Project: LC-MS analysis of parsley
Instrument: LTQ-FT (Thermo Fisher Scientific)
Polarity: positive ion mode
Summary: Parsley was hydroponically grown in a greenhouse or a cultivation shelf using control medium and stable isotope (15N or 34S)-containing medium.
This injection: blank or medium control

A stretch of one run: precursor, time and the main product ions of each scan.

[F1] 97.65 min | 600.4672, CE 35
221.150 31
309.126 35
396.761 38
415.355 999
568.838 32
581.553 77
582.514 90
583.319 201

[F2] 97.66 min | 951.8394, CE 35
431.147 57
432.261 126
433.421 37
685.058 50
697.731 145
698.612 259
699.737 102
701.289 34
702.483 93
935.766 123
936.829 999
937.844 287

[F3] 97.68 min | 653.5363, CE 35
387.183 36
389.232 31
403.396 89
599.634 50
635.558 999

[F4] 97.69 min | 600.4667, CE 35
327.293 36
371.182 31
415.338 999
554.274 43
581.456 79
582.558 132
583.331 140

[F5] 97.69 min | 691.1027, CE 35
409.070 166
545.520 159
551.485 147
630.594 189
631.511 566
632.665 151
633.708 227
636.052 264
644.694 162
647.538 230
654.638 288
659.345 233
672.510 999
673.579 771

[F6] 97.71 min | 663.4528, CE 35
495.398 61
551.354 419
552.399 251
607.317 999
608.361 671
646.694 72

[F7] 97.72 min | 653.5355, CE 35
265.295 62
323.393 61
387.259 78
389.281 35
401.475 44
403.304 118
443.418 41
617.517 32
635.062 292
635.691 999
636.501 34

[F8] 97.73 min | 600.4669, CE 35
327.237 57
371.355 39
415.266 999
554.639 30
581.695 56
582.471 113
583.206 256

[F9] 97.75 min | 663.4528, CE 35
495.286 53
496.276 36
551.327 434
552.379 359
607.377 999
608.475 741
646.606 61

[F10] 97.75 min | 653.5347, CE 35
265.311 39
323.318 41
383.304 37
387.318 62
401.321 50
403.339 117
443.525 61
471.474 39
593.356 44
607.235 35
617.487 45
635.027 263
635.668 999

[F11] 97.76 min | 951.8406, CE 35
431.277 136
433.195 58
449.162 37
655.146 31
683.416 55
697.602 472
698.957 32
701.536 41
731.864 36
935.390 155
936.009 999

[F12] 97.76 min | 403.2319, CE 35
134.922 59
150.999 30
152.185 30
152.999 145
212.855 32
216.941 30
268.980 31
272.759 107
283.276 106
328.921 999
361.058 148
384.456 65
385.420 120

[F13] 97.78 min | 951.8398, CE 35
430.852 34
431.462 78
697.652 385
698.628 42
701.406 104
905.968 50
932.576 43
933.808 59
935.784 999

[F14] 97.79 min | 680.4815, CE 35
309.208 115
429.345 169
440.505 126
452.274 139
477.266 115
533.502 153
568.124 167
615.905 220
619.805 179
634.115 239
649.370 115
661.539 711
662.491 999
663.609 191

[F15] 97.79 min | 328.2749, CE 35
111.033 32
128.968 61
143.068 44
213.203 36
214.157 44
227.116 40
228.100 46
282.325 50
291.292 46
292.317 33
309.258 455
310.281 999

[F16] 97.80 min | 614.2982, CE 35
211.130 104
265.058 146
283.331 101
365.319 110
415.359 771
425.309 118
554.390 203
565.244 103
567.452 178
568.253 103
583.381 245
595.713 591
596.525 387
597.468 999

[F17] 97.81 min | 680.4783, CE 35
383.135 243
429.300 515
561.417 247
564.568 400
580.626 273
591.213 402
620.385 406
635.127 241
645.478 291
651.607 374
660.967 999
661.973 831
662.663 817
663.637 939

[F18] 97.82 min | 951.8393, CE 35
430.654 30
431.313 131
433.214 79
683.247 33
697.534 460
699.377 53
701.518 100
768.485 35
933.231 58
933.903 44
935.365 434
936.020 999

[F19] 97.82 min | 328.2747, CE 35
129.047 59
155.026 31
213.074 76
214.183 61
227.095 42
281.266 31
292.252 39
309.289 392
310.271 999

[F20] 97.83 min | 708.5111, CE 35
607.367 155
663.495 999
689.643 61
690.495 111

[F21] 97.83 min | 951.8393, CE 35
432.163 49
433.344 39
684.476 39
697.776 75
698.684 248
699.724 110
701.523 49
702.563 60
704.262 30
935.812 90
936.850 999
937.872 413

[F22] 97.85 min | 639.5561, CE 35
205.026 83
233.158 61
369.222 130
371.347 135
387.230 384
388.321 101
389.298 999
390.297 212
406.840 639
408.011 131
611.581 164
612.615 74
621.529 581
622.581 301

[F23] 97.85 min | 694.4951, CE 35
607.282 75
663.385 999

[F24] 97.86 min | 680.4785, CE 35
423.852 103
562.659 122
567.302 89
577.710 121
591.256 111
620.809 110
623.554 93
624.583 95
633.758 100
636.543 118
648.769 107
661.637 395
662.684 999
663.544 301

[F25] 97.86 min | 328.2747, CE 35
128.972 58
143.019 46
155.132 42
213.238 53
214.111 56
227.078 41
228.036 57
249.233 47
250.294 66
282.316 57
291.318 34
292.326 44
309.236 420
310.251 999

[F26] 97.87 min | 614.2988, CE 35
221.136 220
337.211 148
353.022 160
415.242 999
502.564 196
541.536 324
553.743 156
555.965 177
564.266 223
567.753 419
568.705 329
595.508 956
596.705 976
597.493 806

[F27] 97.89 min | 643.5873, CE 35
355.232 149
373.380 132
391.261 200
392.343 153
409.022 128
477.316 123
509.431 226
569.622 166
583.435 202
596.994 222
597.776 225
599.428 160
624.793 943
625.621 999

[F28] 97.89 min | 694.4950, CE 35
607.536 72
663.398 999

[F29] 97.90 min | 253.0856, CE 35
128.904 97
137.145 70
151.062 999
152.119 95
167.013 79
195.063 108
197.236 111
207.208 86
211.215 59
212.198 58
217.180 115
225.162 122
235.150 328
238.166 235

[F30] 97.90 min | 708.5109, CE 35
607.344 129
663.489 999
689.512 58
690.468 73
691.432 46
